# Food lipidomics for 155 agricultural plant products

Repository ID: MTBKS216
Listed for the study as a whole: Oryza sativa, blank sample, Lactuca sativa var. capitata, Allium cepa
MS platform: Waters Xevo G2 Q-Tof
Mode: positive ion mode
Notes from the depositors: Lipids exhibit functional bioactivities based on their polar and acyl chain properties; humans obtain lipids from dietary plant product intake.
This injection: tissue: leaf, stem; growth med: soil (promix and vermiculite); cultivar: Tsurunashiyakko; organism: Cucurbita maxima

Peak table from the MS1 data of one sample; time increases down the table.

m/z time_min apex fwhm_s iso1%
693.443 11.36 3.9e2 2 -
167.035 11.36 3.7e2 3 -
413.268 11.36 3.3e2 4 -
773.782 11.37 6.3e2 2 -
893.540 11.37 4.5e2 5 -
183.146 11.37 4.0e2 2 -
983.948 11.37 3.1e2 3 -
392.290 11.37 6.6e2 2 -
691.492 11.37 3.8e2 2 -
916.884 11.37 3.7e2 3 -
241.205 11.37 3.0e2 4 -
1075.986 11.38 7.0e2 6 -
690.506 11.38 4.1e2 2 -
427.382 11.38 3.3e2 3 -
279.159 11.39 4.7e2 3 -
772.794 11.39 4.2e2 5 -
894.552 11.39 2.9e2 4 -
1126.844 11.39 5.6e2 2 -
391.287 11.40 1.5e3 3 -
573.486 11.41 3.6e2 2 -
894.535 11.41 3.5e2 4 -
712.475 11.41 6.4e2 2 -
392.285 11.41 3.7e2 3 -
129.108 11.41 3.2e2 3 -
536.423 11.41 3.1e2 3 -
1049.977 11.42 4.0e2 1 -
695.456 11.42 3.2e2 2 -
710.462 11.42 5.2e2 4 -
933.920 11.42 4.5e2 1 -
1035.953 11.43 1.4e3 2 -
984.916 11.43 3.4e2 2 -
873.573 11.43 3.1e2 1 -
147.936 11.43 1.1e3 12 -
758.567 11.43 4.0e2 3 -
279.170 11.43 3.5e2 2 -
1306.170 11.43 3.3e2 4 -
918.895 11.44 4.3e2 1 -
575.502 11.44 3.2e2 3 -
690.502 11.45 7.3e2 3 33
111.092 11.45 4.1e2 1 -
207.164 11.45 3.5e2 3 -
170.128 11.45 7.7e2 2 -
1036.972 11.45 3.2e2 2 -
693.431 11.46 4.8e2 3 -
983.935 11.46 1.4e3 3 -
872.564 11.46 6.1e2 5 -
983.919 11.47 1.5e3 6 -
167.036 11.47 7.1e2 2 -
129.100 11.47 3.0e2 2 -
392.296 11.48 7.2e2 2 -
1023.944 11.48 3.2e2 4 -
693.413 11.48 3.3e2 2 -
932.902 11.49 1.5e3 6 -
988.882 11.49 7.2e2 1 -
279.154 11.49 6.2e2 2 -
712.487 11.49 7.4e2 3 -
942.901 11.49 4.7e2 2 -
934.917 11.49 3.9e2 3 -
371.313 11.49 3.8e2 1 -
688.476 11.50 1.0e3 2 -
167.038 11.50 4.0e2 4 -
1034.941 11.50 3.5e2 3 31
933.898 11.50 8.4e2 4 -
695.448 11.50 3.3e2 4 -
984.919 11.51 7.5e2 3 -
690.491 11.51 6.4e2 5 -
695.480 11.51 3.4e2 2 -
871.568 11.51 7.1e2 3 -
690.502 11.51 5.5e2 4 49
241.203 11.51 4.5e2 3 -
893.528 11.52 3.9e2 2 -
130.053 11.52 3.0e2 2 -
1024.950 11.52 3.2e2 2 -
983.939 11.53 1.1e3 3 -
573.492 11.53 5.4e2 2 -
716.516 11.53 4.3e2 2 -
714.499 11.54 3.9e2 4 -
756.538 11.54 3.3e2 2 -
689.493 11.55 4.3e2 3 -
171.151 11.55 5.0e2 2 -
1327.157 11.55 3.8e2 3 -
198.165 11.55 3.4e2 2 -
710.465 11.55 5.8e2 5 -
167.039 11.55 4.8e2 2 -
942.885 11.55 3.6e2 3 -
149.027 11.56 9.9e2 12 -
688.491 11.56 9.4e2 4 -
893.528 11.56 7.0e2 2 49
391.273 11.56 1.1e3 3 -
338.338 11.57 3.8e2 2 -
933.903 11.57 5.5e2 4 -
1327.144 11.58 5.8e2 2 -
279.162 11.58 3.2e2 2 -
715.435 11.58 3.0e2 3 -
712.490 11.58 8.5e2 5 -
689.479 11.58 5.6e2 2 -
691.512 11.58 3.5e2 3 -
691.500 11.59 3.2e2 2 -
758.560 11.59 5.6e2 2 -
129.109 11.59 4.0e2 1 -
671.462 11.59 3.7e2 2 -
199.170 11.59 3.3e2 3 -
711.453 11.60 3.2e2 4 -
170.133 11.60 1.2e3 19 -
125.111 11.60 5.0e2 2 -
1328.160 11.60 3.3e2 2 -
392.290 11.61 8.2e2 2 -
1202.882 11.61 6.1e2 2 -
1156.030 11.61 3.4e2 1 -
167.036 11.61 7.2e2 1 -
129.106 11.61 3.0e2 4 -
693.438 11.62 6.4e2 3 -
871.581 11.62 5.7e2 3 -
1155.019 11.62 6.8e2 3 -
689.487 11.62 6.6e2 2 -
1154.039 11.63 5.2e2 4 -
1155.046 11.63 6.3e2 3 -
711.482 11.63 3.4e2 2 -
1204.864 11.64 5.9e2 5 -
872.567 11.64 4.5e2 5 -
207.162 11.64 2.9e2 5 -
167.040 11.64 3.6e2 3 -
693.467 11.64 3.1e2 2 -
149.934 11.64 1.4e3 3 -
894.533 11.64 3.5e2 3 -
1203.895 11.64 3.4e2 4 -
130.054 11.64 2.9e2 3 -
712.490 11.65 3.6e2 2 -
714.495 11.65 3.2e2 1 -
199.174 11.65 3.2e2 8 -
907.514 11.65 3.9e2 2 -
1201.852 11.66 4.9e2 5 -
985.928 11.67 1.6e3 3 -
689.479 11.67 6.2e2 4 -
893.502 11.67 5.1e2 4 -
789.653 11.67 4.2e2 3 -
1203.839 11.67 4.0e2 4 -
1043.887 11.67 3.6e2 7 -
1111.843 11.68 1.1e3 6 -
893.536 11.69 7.0e2 5 -
1027.886 11.69 3.6e2 6 -
1112.831 11.70 1.4e3 9 -
1065.998 11.70 1.2e3 6 29
1027.903 11.70 4.6e2 8 -
690.494 11.71 7.1e2 7 -
392.293 11.71 3.6e2 8 -
671.440 11.71 3.5e2 6 -
1202.871 11.71 3.2e2 4 -
1026.977 11.72 3.9e2 6 -
149.936 11.73 6.8e2 3 -
749.690 11.73 6.6e2 7 -
750.703 11.73 4.9e2 5 -
1028.928 11.73 4.8e2 7 -
1090.001 11.74 1.5e3 9 -
972.955 11.74 1.0e3 6 -
1137.840 11.74 6.9e2 4 66
118.090 11.74 6.2e2 7 -
1044.897 11.74 3.9e2 8 -
1090.017 11.76 1.3e3 6 81
1139.849 11.76 1.0e3 8 -
974.968 11.76 4.1e2 6 -
1028.907 11.76 3.7e2 8 -
688.490 11.77 1.2e3 11 -
1137.860 11.77 8.6e2 7 53
149.031 11.79 4.4e2 8 -
392.285 11.79 3.8e2 3 -
871.569 11.80 8.1e2 8 59
1139.831 11.80 8.1e2 7 -
973.947 11.80 7.6e2 5 -
1114.861 11.80 4.3e2 1 -
691.511 11.80 3.5e2 7 -
129.105 11.80 5.3e2 2 -
1092.019 11.80 4.8e2 9 -
715.405 11.80 3.4e2 2 -
427.383 11.80 3.4e2 7 -
207.158 11.80 3.2e2 4 -
169.138 11.81 3.2e2 3 -
693.449 11.82 5.1e2 9 -
690.486 11.82 4.4e2 2 -
1114.002 11.82 3.7e2 1 -
970.942 11.82 3.0e2 2 -
183.102 11.82 3.0e2 2 -
1091.028 11.82 6.5e2 2 -
762.623 11.82 3.8e2 5 -
573.490 11.82 3.0e2 9 -
968.932 11.83 7.8e2 5 -
1137.841 11.83 5.7e2 3 -
689.492 11.83 4.8e2 2 -
790.656 11.83 3.3e2 2 -
1140.866 11.83 5.6e2 2 -
778.540 11.83 5.4e2 1 -
279.157 11.83 4.1e2 2 -
169.132 11.84 6.5e2 3 -
693.442 11.84 6.4e2 1 -
695.455 11.84 3.7e2 3 -
149.024 11.84 6.1e2 2 -
695.469 11.84 3.1e2 3 -
690.500 11.85 6.4e2 6 -
893.532 11.85 4.4e2 3 -
1139.864 11.85 3.5e2 2 -
